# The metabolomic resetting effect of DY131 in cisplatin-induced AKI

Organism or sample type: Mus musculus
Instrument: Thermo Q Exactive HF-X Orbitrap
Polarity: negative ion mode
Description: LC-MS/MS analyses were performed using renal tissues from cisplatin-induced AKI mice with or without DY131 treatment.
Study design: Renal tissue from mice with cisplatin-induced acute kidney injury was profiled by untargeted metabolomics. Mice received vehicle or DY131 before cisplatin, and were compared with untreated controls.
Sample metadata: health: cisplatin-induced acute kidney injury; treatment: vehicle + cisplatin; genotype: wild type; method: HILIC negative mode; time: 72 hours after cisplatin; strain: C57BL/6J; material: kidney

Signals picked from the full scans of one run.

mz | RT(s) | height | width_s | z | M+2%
135.970 | 12 | 2.1e6 | 20 | - | -
204.981 | 23 | 1.1e6 | 4 | - | -
228.871 | 24 | 2.6e6 | 4 | - | -
226.874 | 24 | 2.6e6 | 4 | - | -
230.868 | 24 | 8.5e5 | 4 | - | -
187.006 | 25 | 6.6e8 | 4 | 1 | 4
172.990 | 25 | 3.3e8 | 4 | 1 | 5
107.049 | 25 | 2.3e7 | 4 | 1 | -
93.033 | 25 | 1.5e7 | 4 | 1 | -
265.148 | 25 | 4.1e6 | 4 | - | -
293.179 | 25 | 3.4e6 | 3 | - | -
194.942 | 25 | 8.3e5 | 4 | - | -
465.303 | 26 | 1.1e8 | 4 | 1 | -
239.997 | 26 | 1.7e6 | 6 | - | -
339.199 | 27 | 1.3e7 | 4 | 1 | -
233.012 | 27 | 2.6e6 | 6 | - | -
135.944 | 27 | 1.8e6 | 5 | - | -
325.183 | 28 | 1.6e7 | 4 | - | -
311.168 | 28 | 1.4e7 | 5 | 1 | -
79.956 | 28 | 3.9e6 | 8 | - | -
132.044 | 28 | 3.3e6 | 4 | - | -
425.011 | 28 | 2.7e6 | 4 | - | -
212.001 | 29 | 9.4e8 | 5 | 1 | 5
297.152 | 29 | 4.5e6 | 4 | - | -
227.996 | 29 | 3.3e6 | 4 | - | -
249.007 | 29 | 1.8e6 | 4 | - | -
446.992 | 29 | 1.7e6 | 4 | - | -
80.964 | 29 | 1.6e6 | 5 | - | -
217.016 | 30 | 1.4e7 | 4 | 1 | -
251.095 | 30 | 8.9e6 | 3 | - | -
203.001 | 30 | 4.1e6 | 5 | - | -
116.906 | 32 | 6.5e7 | 4 | - | -
118.903 | 32 | 5.9e7 | 4 | - | -
120.900 | 32 | 2.2e7 | 4 | - | -
574.451 | 32 | 2.2e6 | 3 | - | -
135.970 | 32 | 2.1e6 | 11 | - | -
279.995 | 32 | 8.1e5 | 5 | - | -
188.985 | 32 | 6.9e5 | 4 | - | -
247.027 | 32 | 6.3e5 | 5 | - | -
114.935 | 32 | 6.1e5 | 5 | - | -
703.552 | 32 | 5.2e5 | 4 | - | -
677.532 | 32 | 4.4e5 | 4 | - | -
300.987 | 33 | 1.0e6 | 5 | - | -
763.509 | 33 | 3.5e5 | 5 | - | -
134.046 | 33 | 3.0e5 | 4 | - | -
196.975 | 33 | 2.8e5 | 4 | - | -
218.996 | 34 | 6.3e5 | 4 | - | -
101.060 | 34 | 4.1e5 | 5 | - | -
432.278 | 35 | 1.5e7 | 4 | - | -
406.263 | 35 | 8.1e6 | 3 | - | -
239.996 | 35 | 1.9e6 | 4 | - | -
430.262 | 35 | 1.1e6 | 5 | - | -
144.065 | 35 | 1.0e6 | 4 | - | -
206.971 | 35 | 8.7e5 | 4 | - | -
208.975 | 35 | 6.8e5 | 4 | - | -
95.951 | 35 | 4.2e5 | 4 | - | -
451.089 | 35 | 3.9e5 | 4 | - | -
865.501 | 36 | 1.2e8 | 4 | 1 | 20
110.974 | 36 | 3.5e7 | 4 | - | -
388.251 | 36 | 1.0e7 | 4 | - | -
153.981 | 36 | 7.7e6 | 4 | - | -
227.996 | 36 | 3.8e6 | 4 | - | -
410.237 | 36 | 3.8e6 | 3 | - | -
408.221 | 36 | 3.4e6 | 3 | - | -
390.268 | 36 | 2.6e6 | 3 | - | -
220.917 | 36 | 6.7e5 | 5 | - | -
243.992 | 36 | 6.3e5 | 4 | - | -
80.964 | 36 | 5.4e5 | 6 | - | -
817.501 | 37 | 4.5e7 | 4 | 1 | -
819.516 | 37 | 3.3e7 | 4 | 1 | 19
769.500 | 37 | 1.6e7 | 3 | 1 | -
841.500 | 37 | 9.9e6 | 4 | 1 | -
776.496 | 37 | 8.7e6 | 3 | - | -
793.500 | 37 | 7.6e6 | 3 | 1 | -
386.237 | 37 | 7.5e6 | 4 | 1 | -
778.511 | 37 | 4.5e6 | 3 | - | -
795.514 | 37 | 4.5e6 | 3 | - | -
360.221 | 37 | 4.4e6 | 3 | - | -
362.236 | 37 | 4.1e6 | 3 | - | -
358.205 | 37 | 3.3e6 | 4 | - | -
791.484 | 37 | 3.2e6 | 3 | - | -
224.930 | 37 | 2.5e6 | 5 | - | -
182.045 | 37 | 2.2e6 | 4 | - | -
222.933 | 37 | 2.1e6 | 4 | - | -
356.190 | 37 | 1.1e6 | 3 | - | -
236.059 | 37 | 1.0e6 | 4 | - | -
200.885 | 37 | 8.5e5 | 5 | - | -
226.927 | 37 | 6.8e5 | 5 | - | -
198.888 | 37 | 5.5e5 | 5 | - | -
105.018 | 37 | 4.3e5 | 6 | - | -
281.248 | 38 | 8.8e7 | 4 | 1 | -
255.232 | 38 | 8.4e7 | 4 | 1 | -
279.232 | 38 | 7.9e7 | 4 | 1 | -
327.232 | 38 | 5.7e7 | 4 | 1 | -
303.232 | 38 | 4.4e7 | 4 | 1 | -
747.517 | 38 | 3.9e7 | 3 | - | -
283.264 | 38 | 3.8e7 | 4 | 1 | -
771.515 | 38 | 1.6e7 | 3 | 1 | -
773.532 | 38 | 1.2e7 | 3 | 1 | -
253.217 | 38 | 1.2e7 | 4 | - | -
